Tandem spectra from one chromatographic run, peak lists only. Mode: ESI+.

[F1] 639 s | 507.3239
Peak m/z	Int.
133.067	212
188.094	229
197.145	208
254.282	1000
256.277	255
258.294	203
270.317	208
282.312	550
286.305	325
287.145	212
315.166	255
349.098	216
370.351	346
380.423	203
434.298	216
441.296	796
442.292	333
473.906	221
492.549	1000
493.548	251
499.756	251
507.320	719

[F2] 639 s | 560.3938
Peak m/z	Int.
110.094	20
140.150	19
147.080	20
149.093	36
159.973	19
193.083	22
194.119	21
208.103	19
216.747	21
254.114	23
281.099	23
291.879	22
304.120	18
330.839	18
348.325	19
362.943	32
379.198	20
406.403	39
500.371	23
529.823	19
543.400	22
560.393	1000

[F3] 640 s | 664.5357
Peak m/z	Int.
156.942	94
158.963	213
226.949	148
227.201	90
251.194	123
252.881	162
253.214	102
283.261	92
286.309	90
309.279	125
311.302	194
392.123	106
406.953	88
440.208	92
465.224	92
494.573	94
530.753	110
592.827	129
600.403	92
632.406	100
661.374	92
664.537	1000

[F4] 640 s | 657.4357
Peak m/z	Int.
159.088	97
252.873	251
258.153	116
295.160	84
302.211	84
320.859	101
321.233	82
372.166	97
385.885	82
398.826	105
439.720	94
456.839	124
457.376	82
463.299	82
510.784	88
524.825	105
525.347	84
571.256	114
601.540	82
654.387	133
655.379	150
657.433	1000

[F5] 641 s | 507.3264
Peak m/z	Int.
186.895	166
240.273	139
254.281	166
255.271	133
256.256	139
258.280	169
268.302	190
282.317	504
283.319	148
284.289	211
286.314	172
287.314	154
297.342	139
374.894	148
437.235	287
439.247	218
441.296	644
443.225	151
492.555	335
504.320	136
505.361	184
507.323	1000

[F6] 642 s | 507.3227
Peak m/z	Int.
177.112	121
226.953	226
243.125	194
254.283	698
256.266	194
258.280	159
269.298	124
282.314	307
283.317	135
286.309	186
310.344	119
341.186	146
357.960	140
407.183	121
428.256	129
441.301	453
443.292	164
492.546	407
493.560	162
504.560	127
505.321	140
507.325	1000

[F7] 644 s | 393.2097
Peak m/z	Int.
129.986	52
173.132	53
175.866	37
226.950	36
251.050	45
261.020	47
311.826	46
322.862	37
325.062	37
352.348	37
390.108	39
390.179	49
390.265	43
391.185	35
391.350	60
393.208	1000

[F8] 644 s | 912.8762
Peak m/z	Int.
158.963	105
188.983	63
203.106	71
226.952	293
256.965	57
265.963	85
387.248	57
430.931	60
441.293	146
442.866	79
480.545	66
488.876	81
494.563	1000
495.567	590
496.570	294
507.815	83
510.561	104
523.593	59
574.930	62
594.267	60
646.761	66
815.305	60

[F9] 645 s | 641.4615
Peak m/z	Int.
137.118	29
197.980	33
226.947	47
227.200	48
228.205	26
251.144	26
259.127	26
283.266	36
287.058	34
362.910	28
362.940	27
369.178	26
369.273	34
372.178	30
441.287	35
506.934	35
572.319	26
577.420	26
627.490	28
638.505	29
639.410	446
641.461	1000

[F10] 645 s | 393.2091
Peak m/z	Int.
108.078	44
149.024	33
158.938	44
158.963	44
159.974	43
226.952	40
277.299	42
362.190	101
376.271	42
390.278	54
391.196	67
391.285	36
393.209	1000

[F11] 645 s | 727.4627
Peak m/z	Int.
129.989	109
182.887	86
184.890	100
216.929	77
242.930	88
244.129	77
252.886	73
292.955	82
311.261	88
325.019	84
327.150	89
367.878	77
389.849	75
422.882	84
441.286	75
609.392	77
630.002	86
678.815	93
697.490	79
725.454	123
725.782	77
727.460	1000

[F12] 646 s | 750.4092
Peak m/z	Int.
709.382	1000
710.386	470
711.382	501
712.384	171
713.386	42

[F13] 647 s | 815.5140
Peak m/z	Int.
51.065	92
90.976	88
151.032	114
206.087	104
217.102	98
226.950	166
227.271	100
243.939	96
269.098	102
270.972	120
299.143	112
311.931	108
353.238	98
362.929	110
377.097	92
441.288	158
455.319	90
524.824	88
544.920	88
667.249	104
689.497	88
815.510	1000

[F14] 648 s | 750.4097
Peak m/z	Int.
693.345	40
709.381	1000
710.383	417
711.380	504
712.385	200
713.381	50

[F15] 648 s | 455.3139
Peak m/z	Int.
122.981	87
175.025	59
184.882	86
198.228	52
226.956	59
228.262	61
230.254	63
246.835	65
281.193	66
283.308	57
301.136	63
315.148	54
323.152	54
329.143	58
339.247	61
372.196	65
378.346	70
388.867	52
401.440	55
423.274	69
453.202	58
455.313	1000

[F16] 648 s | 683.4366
Peak m/z	Int.
123.118	90
158.961	63
164.118	84
199.095	69
228.957	74
259.114	100
265.956	65
271.080	106
322.126	65
337.245	63
413.188	63
441.324	65
455.331	71
475.155	69
613.362	134
619.175	76
645.314	74
662.429	65
663.449	95
680.408	69
681.431	134
683.436	1000

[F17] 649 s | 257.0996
Peak m/z	Int.
135.118	66
187.050	61
190.897	59
238.240	68
254.171	74
255.086	63
255.159	88
257.097	1000

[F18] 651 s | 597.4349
Peak m/z	Int.
107.972	65
158.968	77
171.066	67
226.949	98
227.967	59
253.175	60
256.958	59
268.298	59
282.318	73
294.938	72
303.138	60
362.922	175
382.312	64
389.839	62
389.922	80
430.905	62
506.572	72
514.924	68
594.515	91
595.378	964
595.516	83
597.431	1000

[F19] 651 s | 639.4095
Peak m/z	Int.
122.106	83
155.069	63
177.116	68
200.098	73
226.946	61
227.952	80
265.960	100
302.175	67
378.167	63
401.931	63
430.911	66
437.884	64
498.354	67
529.945	64
569.312	108
570.319	77
619.547	73
636.429	63
637.346	83
637.387	70
637.495	64
639.408	1000

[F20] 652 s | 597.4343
Peak m/z	Int.
158.962	58
165.162	34
173.078	31
189.081	33
226.950	122
282.316	38
294.268	31
312.175	33
334.163	33
336.923	34
362.929	109
423.290	34
430.912	73
457.436	34
469.915	34
560.448	31
594.504	36
594.856	38
595.383	522
595.487	46
595.656	41
597.434	1000

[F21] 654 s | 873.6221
Peak m/z	Int.
226.949	485
258.906	101
265.958	164
278.016	101
379.912	160
389.197	95
420.818	105
430.911	285
438.501	1000
439.504	216
441.298	730
442.300	250
443.300	99
455.308	493
456.311	351
457.319	111
494.574	131
566.884	202
702.871	107
831.282	99
840.064	101
871.609	111

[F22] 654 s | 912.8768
Peak m/z	Int.
148.116	78
189.974	63
226.952	117
254.289	72
265.955	95
278.889	63
341.138	71
362.936	75
378.900	63
430.876	91
432.832	65
441.299	100
469.904	92
479.417	82
480.549	150
481.551	107
494.564	1000
494.879	64
495.568	263
496.578	84
595.790	70
783.519	67

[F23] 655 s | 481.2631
Peak m/z	Int.
149.026	62
188.103	68
210.034	53
211.201	57
217.193	53
235.205	53
236.211	52
282.313	56
330.166	61
335.252	53
338.178	57
392.932	57
413.193	57
441.300	308
442.304	143
459.034	54
478.053	52
478.273	69
478.763	61
479.258	58
479.416	53
481.262	1000

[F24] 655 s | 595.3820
Peak m/z	Int.
129.986	75
158.964	196
184.884	95
226.952	113
231.100	76
252.862	99
320.868	90
322.215	83
326.902	78
362.926	113
368.726	87
388.862	75
403.168	76
412.764	80
509.277	78
525.287	127
526.283	78
558.368	76
593.383	80
593.453	82
593.507	358
595.379	1000

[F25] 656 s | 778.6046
Peak m/z	Int.
213.072	176
227.201	506
228.205	254
241.104	267
285.129	353
301.120	306
307.265	236
329.156	728
353.226	164
381.257	308
397.255	350
425.286	195
469.316	320
499.281	171
541.332	1000
542.333	149
555.345	396
569.363	549
583.378	176
611.415	190
765.552	239
778.601	384

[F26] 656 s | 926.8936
Peak m/z	Int.
158.959	51
200.942	44
226.949	149
239.123	48
265.966	58
397.359	57
438.506	49
455.314	97
490.223	43
494.445	45
494.563	1000
495.569	418
496.572	177
508.583	43
510.566	134
511.562	75
522.605	43
593.382	44
653.842	51
814.732	45
859.539	63
924.543	62

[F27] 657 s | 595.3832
Peak m/z	Int.
99.946	79
141.165	97
158.960	61
171.103	63
184.891	125
226.953	124
230.112	66
252.876	88
256.962	67
268.302	67
313.173	81
337.135	70
352.887	76
456.839	96
525.289	173
526.300	97
562.882	87
592.636	63
593.379	64
593.510	216
593.702	63
595.379	1000

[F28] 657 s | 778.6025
Peak m/z	Int.
200.951	355
226.953	380
285.131	500
293.202	265
329.158	525
369.221	280
425.290	250
443.220	290
511.559	285
541.333	1000
555.358	260
556.366	320
569.363	270
583.386	360
653.418	345
708.561	350
749.550	300
756.436	255
765.545	355
775.443	580
776.870	395
778.609	265

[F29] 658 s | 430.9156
Peak m/z	Int.
131.071	49
149.026	72
150.031	43
158.963	170
158.988	57
206.064	44
226.952	1000
227.907	44
227.955	61
252.882	52
253.072	41
294.943	45
311.291	77
312.296	42
362.931	81
415.259	70
416.261	64
428.233	114
428.278	56
429.173	49
429.244	100
429.317	277

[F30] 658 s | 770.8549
Peak m/z	Int.
158.963	158
226.951	1000
227.952	138
254.289	95
265.965	82
291.234	87
293.142	82
333.265	86
362.928	219
430.914	234
495.844	80
498.901	141
499.908	86
522.910	87
555.160	108
566.893	130
567.908	95
634.873	154
702.858	97
703.890	102
767.559	230
768.580	158

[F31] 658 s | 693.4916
Peak m/z	Int.
164.103	98
197.982	98
199.171	84
200.950	83
226.962	84
265.960	129
275.175	100
285.162	88
309.027	88
320.866	84
325.058	83
374.199	86
623.434	81
624.836	98
626.394	81
645.354	86
660.407	86
677.419	81
690.791	180
691.143	84
691.787	163
693.491	1000

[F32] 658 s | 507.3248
Peak m/z	Int.
240.266	113
243.150	135
254.283	384
255.291	170
257.268	113
270.318	233
282.313	303
286.304	301
301.181	145
304.978	143
306.889	160
352.397	115
366.410	208
394.444	118
437.232	341
463.364	233
464.255	128
492.546	313
493.542	193
504.519	165
505.317	168
507.322	1000

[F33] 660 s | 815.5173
Peak m/z	Int.
158.993	617
159.167	778
183.155	543
184.150	531
201.010	555
227.006	1000
228.025	555
242.989	555
252.937	531
268.915	518
271.054	580
354.931	580
355.374	580
412.873	531
455.432	827
494.691	617
546.918	592
547.379	531
567.024	778
771.042	814
812.751	802
812.795	827

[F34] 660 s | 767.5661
Peak m/z	Int.
159.004	442
227.008	1000
340.997	144
363.026	298
431.018	488
494.693	200
499.029	275
501.113	144
524.410	164
542.510	174
567.038	292
567.531	200
568.551	151
617.405	141
627.401	151
631.984	141
635.043	197
684.194	141
693.006	174
740.606	141
751.665	144
765.727	328

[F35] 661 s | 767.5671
Peak m/z	Int.
94.092	117
130.019	236
159.002	325
227.008	1000
247.272	117
252.946	122
266.032	126
269.036	126
291.312	112
337.243	133
343.416	119
363.026	231
430.457	119
431.025	481
455.442	122
499.033	413
567.035	145
635.026	161
637.629	131
703.048	145
763.786	112
765.739	222

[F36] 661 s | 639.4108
Peak m/z	Int.
124.118	570
143.074	462
157.094	494
159.007	538
187.133	538
199.143	462
211.151	452
214.167	516
216.981	570
266.035	538
283.338	505
301.068	494
303.223	430
363.026	430
439.252	516
444.319	473
515.998	452
559.437	484
569.559	591
570.560	817
620.267	452
637.554	1000

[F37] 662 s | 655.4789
Peak m/z	Int.
122.099	45
158.959	38
177.109	38
184.892	42
226.949	61
265.965	54
338.953	40
362.927	39
430.912	43
449.151	47
454.180	54
521.404	40
522.868	44
566.899	39
569.404	56
622.345	39
651.775	44
652.685	41
652.889	45
653.531	97
653.774	39
655.472	1000

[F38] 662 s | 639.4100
Peak m/z	Int.
133.003	76
158.966	75
163.000	67
238.904	67
283.268	99
306.126	84
315.201	68
336.937	78
343.195	91
381.390	70
384.210	91
413.281	73
437.244	75
441.189	97
470.994	75
553.302	105
569.310	173
569.411	215
635.040	67
636.665	87
637.401	121
639.406	1000

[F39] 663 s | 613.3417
Peak m/z	Int.
175.033	116
183.067	97
199.221	88
209.040	170
236.147	92
266.992	90
320.873	122
336.317	99
340.318	86
359.221	88
385.279	90
425.278	103
441.269	90
476.278	122
479.411	90
555.309	92
571.441	94
611.334	120
611.384	88
611.475	191
611.511	90
613.343	1000

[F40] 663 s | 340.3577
Peak m/z	Int.
103.036	60
130.120	50
133.086	55
133.978	50
171.025	57
177.032	63
202.066	56
204.017	59
225.127	54
235.112	46
247.899	46
301.139	56
315.215	49
323.169	50
326.178	45
327.192	52
333.654	52
338.100	52
338.214	74
338.337	60
338.701	50
340.357	1000

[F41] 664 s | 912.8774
Peak m/z	Int.
212.057	76
226.953	79
227.955	71
252.872	82
362.922	71
380.909	73
401.934	92
430.918	78
441.299	152
457.844	79
471.936	89
482.536	71
494.566	1000
494.776	70
495.568	311
496.573	173
582.230	73
622.276	73
690.760	71
740.941	76
840.587	73
867.264	87

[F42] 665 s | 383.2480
Peak m/z	Int.
90.944	35
106.854	35
158.131	37
163.011	38
166.092	47
203.081	64
205.084	70
217.100	67
231.116	79
245.128	40
259.144	48
261.135	55
275.160	52
315.208	128
316.214	50
317.211	57
318.205	51
342.221	1000
343.223	97
344.220	384
381.344	41
383.249	58

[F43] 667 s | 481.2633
Peak m/z	Int.
107.966	80
195.105	62
226.945	59
231.013	59
242.284	69
254.146	81
254.288	73
265.970	64
284.128	65
326.096	77
379.167	61
441.298	332
463.497	62
464.410	61
474.279	83
476.827	69
478.441	70
478.781	83
479.029	72
479.329	62
479.404	72
481.262	1000

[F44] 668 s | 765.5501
Peak m/z	Int.
125.017	35
158.960	71
200.957	40
205.108	40
219.133	40
226.952	134
253.889	37
265.962	51
291.241	35
309.171	34
309.202	35
325.898	34
339.046	42
398.709	35
430.906	60
469.318	53
498.902	47
499.892	38
541.357	35
566.891	39
634.863	60
765.546	1000

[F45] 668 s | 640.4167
Peak m/z	Int.
95.041	132
108.081	320
109.080	151
129.983	151
143.049	212
171.119	203
229.081	157
230.136	166
265.964	129
315.191	129
352.887	135
421.275	160
436.970	129
515.260	142
569.317	219
575.513	169
637.392	228
637.496	138
638.348	166
638.431	138
638.535	206
640.410	1000

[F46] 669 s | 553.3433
Peak m/z	Int.
108.090	44
137.109	43
143.113	40
170.113	45
194.108	41
235.047	67
254.282	42
309.212	40
333.251	52
441.218	112
442.217	54
464.525	40
492.553	202
493.551	82
497.278	1000
498.281	486
499.281	160
534.561	47
550.619	106
551.353	424
551.436	40
551.632	52

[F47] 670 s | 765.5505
Peak m/z	Int.
137.004	39
158.962	52
183.116	39
215.027	40
226.950	97
264.275	45
287.007	51
355.088	42
362.920	60
376.212	40
404.020	39
430.908	138
431.908	45
494.555	43
495.175	44
498.902	82
526.840	47
566.891	39
627.401	39
702.396	44
763.520	70
765.547	1000

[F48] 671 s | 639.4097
Peak m/z	Int.
122.098	86
129.993	82
142.063	70
161.022	65
184.882	79
226.951	98
228.962	59
283.268	60
300.201	56
301.183	100
362.928	70
371.141	58
431.909	65
527.819	86
569.317	103
570.310	91
571.442	62
576.329	69
607.903	79
618.648	73
637.474	80
639.408	1000

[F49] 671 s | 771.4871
Peak m/z	Int.
122.100	173
158.964	243
200.954	70
217.113	86
224.927	72
226.951	652
262.102	103
355.276	83
362.929	289
430.917	382
440.497	86
498.905	229
566.898	234
605.893	75
634.868	78
636.231	81
659.906	89
701.382	118
702.872	76
768.504	138
769.526	72
771.482	1000

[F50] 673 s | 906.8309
Peak m/z	Int.
226.952	1000
228.960	196
297.222	114
336.928	105
362.922	173
430.909	267
494.564	287
495.590	112
523.247	105
533.261	132
566.891	150
567.890	164
632.257	128
634.876	155
670.198	107
702.853	139
703.865	139
741.865	105
770.843	282
779.569	121
903.569	483
904.575	153

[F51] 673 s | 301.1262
Peak m/z	Int.
132.098	81
159.121	62
173.075	84
184.887	67
185.887	113
189.002	76
240.220	62
252.885	103
287.169	76
299.109	89
299.161	77
299.216	61
301.127	1000

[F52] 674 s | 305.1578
Peak m/z	Int.
88.119	54
102.099	42
113.055	48
129.986	117
160.132	49
189.906	35
197.971	38
205.108	41
249.193	41
303.108	38
303.138	39
305.158	1000

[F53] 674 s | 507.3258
Peak m/z	Int.
155.073	130
159.933	147
254.284	369
257.272	132
258.281	214
274.872	125
282.319	367
284.297	172
284.330	120
286.310	122
362.133	122
437.233	322
466.497	127
469.328	352
470.323	162
492.551	372
493.556	239
494.410	125
504.512	127
505.325	312
505.433	187
507.325	1000

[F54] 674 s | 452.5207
Peak m/z	Int.
112.077	77
129.991	81
138.090	81
142.130	73
175.021	108
184.882	84
187.026	84
197.977	72
248.132	70
319.321	66
338.383	77
383.194	51
385.172	68
436.488	72
449.193	132
449.297	64
449.664	73
450.256	53
450.436	79
450.495	95
450.763	141
452.519	1000

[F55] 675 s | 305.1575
Peak m/z	Int.
111.080	43
189.988	63
204.112	46
227.175	45
233.099	37
245.100	41
261.085	46
303.099	131
303.142	51
305.157	1000

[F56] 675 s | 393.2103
Peak m/z	Int.
149.024	72
150.981	52
158.960	72
159.969	41
226.953	115
227.953	43
238.914	58
256.956	26
282.815	49
332.809	41
348.207	42
362.690	47
390.191	40
390.269	38
390.383	39
391.183	33
391.399	41
393.211	1000

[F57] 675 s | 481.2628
Peak m/z	Int.
122.095	79
134.087	65
144.075	70
205.068	65
227.163	74
228.262	64
242.282	73
247.208	88
256.269	121
313.107	68
324.359	67
359.121	61
413.177	64
416.258	77
441.295	262
441.358	64
442.777	61
444.408	77
446.268	80
479.225	62
479.265	68
481.260	1000

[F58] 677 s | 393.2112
Peak m/z	Int.
120.987	46
129.991	42
158.963	102
186.887	46
197.979	45
226.954	93
282.824	66
287.159	59
372.212	83
377.328	47
390.253	66
390.788	39
391.154	53
391.196	71
393.209	1000

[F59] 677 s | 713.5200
Peak m/z	Int.
122.093	13
125.053	15
177.112	14
189.081	13
221.973	12
226.950	38
242.920	13
345.145	13
407.938	13
513.335	23
513.401	14
551.489	13
559.690	13
648.823	13
652.015	15
655.420	13
681.529	14
702.697	15
702.871	14
711.415	62
711.547	13
713.517	1000

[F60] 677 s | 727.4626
Peak m/z	Int.
155.072	67
162.947	98
209.043	75
226.951	107
243.942	93
252.874	106
257.141	89
295.191	73
300.960	64
449.329	72
456.836	66
482.931	64
495.580	83
515.310	72
562.330	67
609.415	75
660.798	150
685.155	67
685.437	81
725.435	113
725.500	66
727.461	1000

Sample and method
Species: Cyanobacteria
Mass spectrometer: maXis
Study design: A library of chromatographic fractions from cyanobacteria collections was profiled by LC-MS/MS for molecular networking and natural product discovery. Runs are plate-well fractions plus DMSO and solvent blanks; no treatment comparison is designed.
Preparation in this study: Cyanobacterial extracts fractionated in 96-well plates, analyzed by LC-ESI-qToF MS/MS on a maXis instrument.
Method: LC-ESI-qToF MS/MS, maXis
Data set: Cyanobacteria
Repository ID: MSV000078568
